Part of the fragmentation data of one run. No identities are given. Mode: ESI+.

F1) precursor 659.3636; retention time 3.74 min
210.113;1.00
211.119;0.08
213.125;0.11
232.102;0.18
241.150;0.12
263.125;0.10
263.139;0.15
286.183;0.10
289.121;0.09
300.187;0.14
330.205;0.08
365.164;0.11
366.159;0.11
397.235;0.10
399.230;0.11
419.212;0.31
450.206;0.15
450.235;0.08
469.159;0.14
641.245;0.08
641.280;0.08
659.359;0.30

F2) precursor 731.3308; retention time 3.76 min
70.067;0.03
136.076;0.03
210.105;0.03
213.123;0.06
227.096;0.05
233.130;0.09
245.113;0.21
261.128;0.05
263.130;0.07
277.127;0.03
286.162;0.04
306.132;0.04
378.196;0.03
469.169;0.05
471.207;0.19
487.216;0.21
634.256;0.17
685.224;0.04
713.303;0.03
713.329;0.03
729.004;0.03
731.331;1.00

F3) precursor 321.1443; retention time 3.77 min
71.051;0.07
82.068;0.06
100.077;0.15
128.071;1.00
131.002;0.02
132.081;0.04
144.101;0.04
156.980;0.03
275.139;0.06
303.153;0.03
321.145;0.10

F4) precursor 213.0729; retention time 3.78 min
55.019;0.04
70.067;0.09
77.042;0.34
95.061;0.32
97.082;0.38
124.105;0.24
144.089;0.07
154.059;0.38
167.053;0.07
169.075;1.00
171.094;0.65
195.090;0.46

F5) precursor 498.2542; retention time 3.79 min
70.068;0.35
84.048;0.08
144.102;0.36
199.109;0.45
209.093;0.11
210.120;0.06
213.122;0.10
227.100;0.57
240.095;0.19
254.144;0.38
255.131;0.44
263.134;0.23
308.120;0.17
308.160;0.08
327.169;0.15
330.100;0.08
337.150;0.10
355.137;0.08
355.159;1.00
366.180;0.06
452.172;0.16
498.251;0.97

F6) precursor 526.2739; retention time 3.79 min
70.067;0.25
71.071;0.04
167.091;0.04
263.141;0.74
264.145;1.00
313.063;0.02
526.277;0.03

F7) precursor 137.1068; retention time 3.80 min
53.042;0.06
54.039;0.02
55.058;0.15
66.038;0.01
67.056;0.02
68.051;0.02
69.072;0.05
70.067;0.02
77.040;0.03
78.038;0.01
79.056;0.03
80.051;0.14
81.058;0.04
81.072;0.01
94.066;0.05
95.086;0.03
96.082;0.06
107.060;0.02
121.076;0.06
122.086;0.06
135.094;0.05
137.108;1.00

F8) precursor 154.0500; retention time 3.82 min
51.030;0.04
53.043;0.33
67.044;0.04
78.037;0.11
80.051;1.00
108.047;0.24
126.054;0.04

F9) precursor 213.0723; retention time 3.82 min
70.068;0.03
83.052;0.04
96.067;0.04
113.040;0.07
113.073;0.03
114.036;0.05
121.087;0.02
122.095;0.04
139.036;0.08
140.049;1.00
167.060;0.39
171.054;0.05
195.055;0.83
195.101;0.09

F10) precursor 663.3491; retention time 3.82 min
70.066;0.03
115.083;0.02
137.079;0.01
197.106;0.01
219.080;0.01
263.140;0.32
286.180;0.01
287.188;0.01
320.159;0.01
336.154;0.01
375.082;0.03
375.186;0.01
378.189;0.04
378.214;0.01
449.129;0.02
467.149;0.06
550.269;0.05
627.217;0.01
646.291;0.03
663.357;1.00

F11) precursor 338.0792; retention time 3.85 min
99.947;0.04
123.985;0.06
126.000;0.06
141.994;0.03
153.067;0.06
153.996;0.11
166.952;0.03
179.116;0.06
180.967;0.03
181.007;0.06
195.026;0.04
209.001;0.36
221.036;0.09
223.056;0.03
224.997;0.03
227.008;0.04
235.014;0.04
251.046;0.13
253.065;1.00
271.075;0.05
283.039;0.03
297.053;0.67

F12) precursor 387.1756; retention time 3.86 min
70.067;0.17
84.049;0.14
86.098;0.27
97.030;0.22
132.101;0.23
143.119;0.18
164.070;0.29
192.067;0.84
197.130;0.83
209.123;0.12
217.115;0.20
220.065;0.17
225.127;0.11
229.151;0.16
243.133;1.00
253.113;0.22
255.140;0.24
321.142;0.48
351.149;0.25
351.161;0.11
369.171;0.23
369.221;0.15

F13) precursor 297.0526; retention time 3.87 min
77.044;0.07
121.065;0.21
125.071;0.07
153.996;0.12
177.059;0.15
177.072;0.08
178.993;0.12
189.021;0.12
191.002;0.27
203.003;0.09
205.010;0.13
205.022;0.08
207.028;0.44
208.998;0.07
209.009;0.11
212.106;0.13
248.986;0.67
251.048;0.07
253.062;0.54
265.014;0.91
267.001;0.13
281.048;1.00

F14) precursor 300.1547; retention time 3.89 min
56.053;0.04
69.073;0.11
70.068;0.10
84.047;0.40
86.098;0.69
116.070;0.04
127.030;0.06
129.065;0.35
152.106;0.05
157.133;0.05
169.133;0.08
170.100;0.02
189.124;0.04
197.129;1.00
199.176;0.03
225.125;0.08
227.176;0.02
229.159;0.02
241.079;0.03
251.992;0.02

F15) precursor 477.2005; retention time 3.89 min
70.067;0.02
84.962;0.15
147.081;0.02
181.098;0.02
235.076;0.27
235.111;0.02
253.089;0.11
280.173;0.03
281.079;1.00
286.125;0.02
299.085;0.05
299.101;0.02
313.071;0.02
323.089;0.03
459.178;0.03
459.195;0.03

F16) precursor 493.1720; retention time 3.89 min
126.001;0.04
153.063;0.04
197.131;0.05
209.000;0.18
223.056;0.07
244.133;0.05
251.048;0.11
253.067;0.41
269.064;0.03
296.115;0.05
297.052;0.49
315.058;0.05
319.103;0.03
348.176;0.03
360.065;0.03
405.122;0.04
447.134;0.03
447.167;1.00
447.203;0.03
475.186;0.04
475.245;0.04
493.174;0.23

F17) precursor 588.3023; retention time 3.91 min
70.067;0.18
86.098;0.03
209.085;0.02
213.004;0.02
228.133;0.07
263.140;1.00
326.165;0.06
340.120;0.02
352.155;0.02
361.182;0.02
364.135;0.09
412.105;0.03
423.193;0.02
426.145;0.02
455.269;0.03
544.237;0.03
570.235;0.07
588.301;0.03

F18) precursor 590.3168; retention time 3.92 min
118.085;0.07
120.081;0.44
181.095;0.04
209.090;0.06
215.140;0.04
219.151;0.09
264.136;0.02
265.121;0.11
265.157;1.00
326.155;0.02
348.156;0.17
364.100;0.02
410.153;0.04
421.211;0.02
536.265;0.02

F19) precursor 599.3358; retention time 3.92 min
70.067;0.07
86.097;0.09
147.079;0.23
155.080;0.08
186.095;0.07
197.124;0.12
199.185;0.11
203.112;0.08
212.105;0.07
225.122;0.07
227.098;0.06
244.129;0.91
269.125;0.13
274.139;0.07
281.021;0.07
340.171;0.11
348.152;0.06
355.163;0.06
356.207;0.07
358.168;0.78
373.161;0.11
599.330;1.00

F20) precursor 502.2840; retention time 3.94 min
70.064;0.47
72.083;0.26
86.096;0.41
157.095;0.38
185.158;0.32
191.065;0.58
191.084;0.65
201.119;0.33
203.100;1.00
213.160;0.89
215.148;0.62
271.065;0.93
272.124;0.31
276.120;0.47
282.182;0.32
290.127;0.68
350.126;0.61
352.080;0.35
369.254;0.36
370.126;0.27
412.146;0.38
466.234;0.41

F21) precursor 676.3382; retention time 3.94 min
110.073;0.03
155.095;0.03
191.078;0.06
197.132;0.03
249.080;0.03
346.151;0.13
349.159;0.03
350.163;0.08
350.204;0.04
351.155;0.07
351.180;0.03
351.211;0.03
363.173;0.09
446.219;0.03
468.265;0.08
474.204;0.16
559.288;0.06
587.292;0.13
658.302;0.05
659.297;0.03
659.337;0.03
676.333;1.00

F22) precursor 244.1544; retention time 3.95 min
53.043;0.11
55.055;0.10
57.035;0.05
70.067;0.16
71.071;0.06
77.050;0.04
81.036;0.44
83.051;0.22
85.030;1.00
98.063;0.09
98.976;0.05
99.062;0.04
101.059;0.06
130.061;0.06
136.074;0.08
154.070;0.10
180.050;0.05
185.085;0.33
197.085;0.07
198.084;0.15
198.096;0.08
244.153;0.10

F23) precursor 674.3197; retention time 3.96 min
231.074;0.03
249.087;0.13
250.089;0.06
348.153;1.00
349.155;0.93
357.226;0.02
380.087;0.02
674.322;0.15

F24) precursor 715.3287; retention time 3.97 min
70.065;0.04
84.046;0.02
118.085;0.06
136.075;0.09
165.054;0.13
181.097;0.26
182.080;0.60
204.091;0.03
209.091;0.39
215.145;0.03
279.134;0.03
326.166;0.35
357.214;0.04
372.149;0.05
389.244;0.03
390.110;0.03
390.161;1.00
390.236;0.05
715.335;0.03

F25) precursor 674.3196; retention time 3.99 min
231.073;0.06
249.083;0.11
250.092;0.04
281.019;0.02
348.154;0.92
349.155;1.00
380.085;0.02
557.222;0.02
674.323;0.15

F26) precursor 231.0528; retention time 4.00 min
54.989;0.12
55.056;0.04
56.968;0.03
71.954;0.16
91.055;0.07
98.976;1.00
158.063;0.03

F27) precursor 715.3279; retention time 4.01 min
70.065;0.04
72.085;0.03
118.085;0.05
123.038;0.03
136.074;0.11
165.054;0.17
181.097;0.34
182.080;0.68
197.123;0.03
209.090;0.51
279.141;0.02
280.161;0.02
326.167;0.34
358.157;0.11
372.166;0.06
373.125;0.02
390.164;1.00
715.337;0.11

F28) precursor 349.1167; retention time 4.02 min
84.960;0.19
98.976;0.96
112.075;0.05
144.980;0.06
156.082;0.04
157.014;0.05
157.023;0.09
168.080;0.06
171.031;0.23
178.085;0.05
189.045;0.05
205.103;0.05
217.038;1.00
231.055;0.12
249.083;0.22
250.092;0.08
258.115;0.06
259.014;0.08
303.130;0.08
313.120;0.08
331.178;0.06
332.153;0.05

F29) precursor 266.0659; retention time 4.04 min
56.052;0.05
65.041;0.38
77.038;0.04
91.058;0.03
93.031;0.08
97.031;0.09
102.057;0.03
119.015;0.07
121.027;0.32
128.045;0.03
144.076;0.03
149.025;0.04
164.072;0.03
165.017;1.00
174.053;0.30
176.038;0.06
202.050;0.17
204.070;0.07
210.103;0.02
220.102;0.02
222.077;0.02
230.041;0.10

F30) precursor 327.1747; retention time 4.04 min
70.067;1.00
71.070;0.36
72.083;0.20
84.045;0.21
85.050;0.13
98.986;0.20
118.085;0.08
152.062;0.12
156.080;0.20
167.063;0.08
181.092;0.10
181.101;0.27
182.100;0.53
183.090;0.10
185.111;0.39
209.091;0.25
210.095;0.39
211.091;0.09
215.024;0.09
216.138;0.14
230.166;0.14
281.121;0.12

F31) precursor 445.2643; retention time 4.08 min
70.068;0.32
72.081;0.33
84.083;0.15
86.100;0.26
130.081;0.14
147.066;0.14
181.098;0.11
185.166;0.73
189.084;0.20
213.160;1.00
223.061;0.27
229.144;0.17
229.158;0.43
233.111;0.55
245.148;0.13
251.134;0.10
257.138;0.10
283.099;0.16
330.159;0.12
340.998;0.18
341.029;0.30
445.265;0.32

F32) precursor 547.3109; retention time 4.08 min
70.071;0.04
131.046;0.06
145.063;0.04
149.061;0.26
163.075;0.06
205.123;0.26
209.090;0.03
213.119;0.03
215.143;0.03
222.148;1.00
232.097;0.03
244.129;0.07
245.125;0.03
265.103;0.02
285.126;0.02
342.204;0.03
412.222;0.04
487.199;0.03
529.240;0.03
547.305;0.02

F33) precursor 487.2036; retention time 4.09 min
84.046;0.19
86.098;1.00
129.067;0.05
167.082;0.17
192.065;0.06
195.078;0.23
197.128;0.08
213.080;0.06
222.150;0.13
228.130;0.06
241.082;0.18
243.130;0.14
245.083;0.06
247.129;0.94
302.170;0.05
308.170;0.11
326.174;0.21
351.135;0.07
354.166;0.49
423.200;0.08
469.188;0.15
487.199;0.16

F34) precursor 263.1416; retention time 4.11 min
56.053;0.83
61.014;1.00
69.071;0.10
70.067;0.41
84.043;0.15
85.038;0.06
86.098;0.33
91.056;0.07
104.053;0.77
110.978;0.07
132.042;0.12
132.106;0.07
152.108;0.08
169.137;0.29
172.122;0.08
189.065;0.08
215.140;0.27
217.040;0.07
217.122;0.11
217.141;0.12
228.107;0.09
245.045;0.07

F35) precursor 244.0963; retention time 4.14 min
53.042;0.18
70.067;0.05
77.041;0.04
78.041;0.05
81.035;1.00
91.056;0.02
92.062;0.02
121.062;0.09
130.086;0.04
137.056;0.02
139.074;0.07
151.058;0.04
154.064;0.03
167.069;0.17
198.101;0.05
229.073;0.03
244.096;0.18

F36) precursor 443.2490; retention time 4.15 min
55.057;0.13
70.068;0.28
72.084;0.81
84.047;0.10
86.098;0.09
137.080;0.07
169.131;1.00
183.113;0.44
185.171;0.07
197.129;0.68
211.110;0.09
233.110;0.57
247.128;0.45
282.174;0.07
282.191;0.07
300.153;0.07
310.159;0.08
310.179;0.14
310.197;0.10
310.213;0.15
310.228;0.11
443.252;0.80

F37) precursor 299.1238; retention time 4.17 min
70.067;1.00
73.045;0.05
84.046;0.34
98.063;0.05
125.071;0.15
156.138;0.13
164.072;0.05
181.098;0.77
188.094;0.23
193.005;0.06
194.984;0.08
207.024;0.06
209.090;0.72
248.996;0.07
249.998;0.06
250.984;0.06
250.993;0.06
266.011;0.06
267.015;0.10
267.027;0.07
281.053;0.06
283.040;0.20

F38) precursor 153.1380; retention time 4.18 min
54.038;0.03
67.053;0.03
68.051;0.19
69.035;0.03
70.067;0.09
77.039;0.02
95.060;0.86
97.077;0.06
109.076;0.21
110.083;1.00
123.093;0.05
153.137;0.89

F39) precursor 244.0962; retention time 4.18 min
53.042;0.15
70.065;0.03
81.035;1.00
104.057;0.03
115.006;0.03
122.067;0.03
128.060;0.03
145.084;0.03
151.069;0.03
157.087;0.03
159.098;0.04
167.073;0.06
169.085;0.03
170.088;0.03
180.058;0.03
198.096;0.06
201.107;0.09
244.094;0.25

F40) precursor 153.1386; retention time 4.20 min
53.040;0.04
54.034;0.02
54.043;0.02
65.043;0.02
67.057;0.03
68.052;0.18
69.040;0.04
69.069;0.02
70.065;0.13
70.945;0.03
77.038;0.05
81.049;0.02
82.043;0.03
95.060;0.93
109.075;0.36
110.055;0.07
110.082;1.00
123.091;0.10
135.084;0.03
153.136;0.77

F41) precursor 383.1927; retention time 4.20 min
70.067;0.97
72.084;0.08
84.046;0.55
86.099;0.15
87.100;0.07
101.075;0.15
136.074;0.08
157.096;0.12
158.079;1.00
175.106;0.62
181.097;0.95
182.085;0.11
191.074;0.14
208.104;0.09
209.093;0.49
213.125;0.34
269.108;0.10
270.114;0.11
272.163;0.08
337.148;0.21
365.187;0.11
383.193;0.09

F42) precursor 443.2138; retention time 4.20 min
55.056;0.11
70.069;0.13
72.083;1.00
84.046;0.05
86.094;0.07
155.127;0.03
156.074;0.03
169.133;0.17
173.095;0.06
183.111;0.34
194.071;0.05
197.053;0.05
197.123;0.09
197.134;0.12
211.109;0.17
221.058;0.05
226.119;0.04
233.111;0.59
247.132;0.04
282.183;0.33
310.177;0.38
408.158;0.04

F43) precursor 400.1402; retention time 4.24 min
70.067;0.04
119.049;0.03
146.058;0.03
146.095;0.02
160.114;0.02
172.075;0.03
173.082;0.03
174.089;0.13
175.037;0.03
176.106;0.04
186.091;0.06
188.107;0.04
198.088;0.03
216.104;0.20
219.097;0.02
220.096;0.29
244.098;1.00
262.112;0.06
382.120;0.06
382.142;0.03
400.138;0.61

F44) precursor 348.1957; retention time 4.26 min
55.057;0.13
56.054;0.04
57.061;0.02
70.065;0.02
72.083;1.00
74.066;0.04
104.052;0.04
128.112;0.02
133.035;0.05
148.098;0.09
150.057;0.18
164.076;0.03
171.149;0.76
173.131;0.11
199.145;0.28
201.126;0.03
207.081;0.03
249.129;0.16
330.121;0.03
330.210;0.04

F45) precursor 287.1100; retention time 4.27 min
70.068;0.65
98.097;0.08
105.069;0.21
107.062;0.22
117.073;0.09
144.075;0.15
144.100;0.50
162.065;0.16
167.063;0.41
169.076;0.44
170.079;0.22
171.098;0.38
172.081;0.16
172.102;0.11
195.093;0.41
197.070;1.00
199.085;0.47
199.119;0.12
207.084;0.36
222.067;0.19
227.119;0.66
241.094;0.20

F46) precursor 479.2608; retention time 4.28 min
70.068;0.02
83.060;0.01
86.097;0.06
95.062;0.01
110.072;0.13
120.089;0.01
156.076;0.37
183.117;0.05
211.087;0.02
223.150;0.02
229.157;0.01
230.086;0.01
244.128;0.06
245.130;0.05
251.153;0.02
269.156;0.06
278.194;0.01
395.226;0.05
461.185;0.02
461.257;0.01
477.720;0.02
479.258;1.00

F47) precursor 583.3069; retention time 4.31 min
70.066;0.10
129.106;0.02
130.049;0.06
147.078;0.12
158.043;0.03
199.107;0.17
213.120;0.04
226.115;0.07
227.102;0.33
244.129;0.79
264.136;0.02
285.124;0.02
340.166;0.04
340.188;0.15
341.193;0.04
354.164;0.02
354.188;0.02
357.211;0.13
565.197;0.03
565.223;0.02
583.313;1.00

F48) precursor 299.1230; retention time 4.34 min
56.050;0.03
70.067;1.00
73.047;0.03
84.046;0.37
125.073;0.16
153.100;0.03
156.137;0.03
181.096;0.62
187.078;0.03
188.091;0.06
209.092;0.93
225.088;0.03
235.150;0.03
250.980;0.10
253.102;0.03
253.155;0.03
267.011;0.12
281.084;0.03
281.107;0.05
283.038;0.04
283.053;0.08
299.120;0.09

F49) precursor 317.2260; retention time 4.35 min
55.057;0.15
56.061;0.07
72.083;1.00
73.087;0.34
87.098;0.02
102.058;0.02
117.071;0.02
137.047;0.03
171.149;0.38
172.152;0.49
181.081;0.04
182.084;0.04
197.066;0.03
199.147;0.07
200.150;0.14
217.155;0.06
218.153;0.12
239.087;0.02
253.091;0.04
299.107;0.05

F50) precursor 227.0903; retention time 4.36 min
55.020;0.18
65.040;0.34
72.937;0.34
79.056;0.36
81.037;0.18
91.054;0.15
135.019;0.37
140.043;0.19
149.026;0.29
152.099;0.35
155.065;0.20
159.086;0.33
168.068;0.36
169.076;0.47
170.079;0.21
171.089;0.31
181.047;0.70
181.107;0.22
181.143;0.27
182.084;1.00
183.089;0.27
197.105;0.76

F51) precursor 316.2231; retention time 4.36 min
55.058;0.14
57.060;0.03
72.083;1.00
86.098;0.03
171.149;0.50
173.126;0.02
199.144;0.16
217.154;0.12

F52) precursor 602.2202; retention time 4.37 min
110.071;0.07
171.106;0.03
197.055;0.04
215.064;0.04
225.047;0.06
227.117;0.05
228.122;0.04
239.133;0.02
243.058;0.05
245.182;0.04
342.183;0.04
352.122;0.10
352.138;0.08
358.155;0.04
370.249;0.02
380.121;0.30
437.138;0.15
437.173;0.04
487.238;0.07
584.205;0.04
584.282;0.07
602.215;1.00

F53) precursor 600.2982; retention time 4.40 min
101.070;0.09
159.077;0.12
166.046;0.07
183.071;0.08
197.129;0.14
200.101;0.20
219.151;0.11
268.166;0.11
270.106;0.24
285.122;0.17
287.135;0.16
296.154;0.26
305.150;0.10
313.186;0.12
375.204;0.13
396.230;0.08
424.211;0.31
481.230;0.30
564.286;0.07
565.248;0.12
582.283;1.00
600.302;0.33

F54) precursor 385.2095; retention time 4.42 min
55.059;0.06
70.067;0.55
72.083;0.42
84.047;0.05
86.097;0.15
165.075;0.06
175.105;0.27
183.115;0.26
183.148;1.00
185.163;0.03
185.171;0.08
211.105;0.04
211.143;0.56
213.159;0.13
221.056;0.03
252.127;0.03
253.104;0.03
288.203;0.03
310.172;0.08
310.218;0.11
367.121;0.03
367.150;0.06

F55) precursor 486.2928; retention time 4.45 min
70.069;0.24
72.082;0.16
86.098;0.18
116.072;0.74
173.091;0.54
185.165;0.57
197.134;0.08
213.097;0.08
213.161;0.45
231.104;0.12
240.092;0.25
242.079;0.07
274.138;1.00
308.081;0.08
314.207;0.22
353.227;0.41
369.204;0.13
371.212;0.13
371.236;0.19
468.255;0.07
468.275;0.09
468.302;0.25

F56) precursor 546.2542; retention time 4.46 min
127.056;0.02
129.070;0.04
130.065;0.03
132.078;0.05
144.077;0.03
156.080;0.49
170.062;0.05
174.090;0.15
175.060;0.05
184.081;0.05
188.070;0.10
202.083;0.10
229.097;0.08
230.081;0.30
230.100;0.05
244.138;0.04
247.106;1.00
264.078;0.05
322.119;0.03
431.193;0.05
528.211;0.03
546.248;0.12

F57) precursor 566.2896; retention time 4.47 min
99.045;0.07
156.076;0.31
195.076;0.11
197.125;0.07
208.096;0.05
209.092;0.05
213.087;0.35
221.135;0.13
249.110;0.07
255.145;0.10
265.128;0.04
267.133;0.95
286.964;0.06
294.130;0.03
312.158;0.27
340.150;0.03
352.108;0.13
365.149;0.10
377.194;0.05
437.184;0.05
548.259;0.34
566.296;1.00

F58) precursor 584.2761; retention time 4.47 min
70.067;0.31
122.061;0.18
130.049;0.09
160.075;0.11
187.084;0.16
187.094;0.09
199.107;0.11
209.095;0.29
215.139;1.00
227.100;0.16
245.101;0.09
245.113;0.38
245.139;0.11
267.114;0.22
285.121;0.91
324.141;0.08
342.144;0.08
358.167;0.11
467.164;0.09
538.265;0.08
538.301;0.08
566.242;0.20

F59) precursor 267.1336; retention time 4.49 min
80.049;0.02
96.045;0.26
98.099;0.03
109.052;0.04
136.039;0.13
153.065;0.04
154.054;0.03
165.065;0.07
221.127;1.00
267.132;0.86

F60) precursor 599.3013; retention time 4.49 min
86.099;0.09
116.072;0.09
129.064;0.03
141.063;0.06
189.126;0.07
197.130;1.00
215.141;0.03
225.125;0.71
226.114;0.03
239.096;0.03
285.126;0.07
286.119;0.04
286.136;0.05
286.181;0.19
300.157;0.56
308.159;0.02
341.097;0.03
350.147;0.04
352.117;0.03
484.238;0.06
581.276;0.09
599.309;0.16

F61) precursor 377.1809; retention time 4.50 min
70.067;1.00
120.083;0.30
131.048;0.18
137.060;0.17
144.086;0.23
167.075;0.24
170.057;0.34
175.084;0.22
180.074;0.21
184.099;0.41
188.070;0.27
197.128;0.28
200.068;0.51
212.094;0.20
212.110;0.25
213.086;0.17
221.090;0.17
245.084;0.20
246.069;0.30
263.100;0.48
280.131;0.25
331.147;0.19

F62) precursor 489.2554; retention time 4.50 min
70.068;0.12
72.082;0.05
84.045;0.06
86.098;0.17
120.078;0.04
129.065;0.06
130.049;0.05
136.075;0.06
141.067;0.07
144.102;0.19
172.098;0.04
190.107;0.13
197.128;1.00
213.120;0.43
217.135;0.06
225.122;0.70
244.126;0.28
245.131;0.23
249.157;0.05
300.158;0.41
342.171;0.04
471.134;0.04

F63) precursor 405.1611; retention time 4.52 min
98.985;0.26
111.041;0.05
130.088;0.05
147.067;0.11
149.022;0.06
160.058;0.09
173.026;0.10
181.066;0.05
195.090;1.00
200.145;0.05
206.076;0.10
215.130;0.05
217.089;0.07
227.093;0.07
237.103;0.21
255.113;0.93
256.087;0.05
273.122;0.81
387.138;0.05
387.160;0.07
387.219;0.16
405.155;0.47

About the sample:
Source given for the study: vinegar
MS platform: Agilent 5977B,  TripleTOF5600
Material: commercial vinegar
Data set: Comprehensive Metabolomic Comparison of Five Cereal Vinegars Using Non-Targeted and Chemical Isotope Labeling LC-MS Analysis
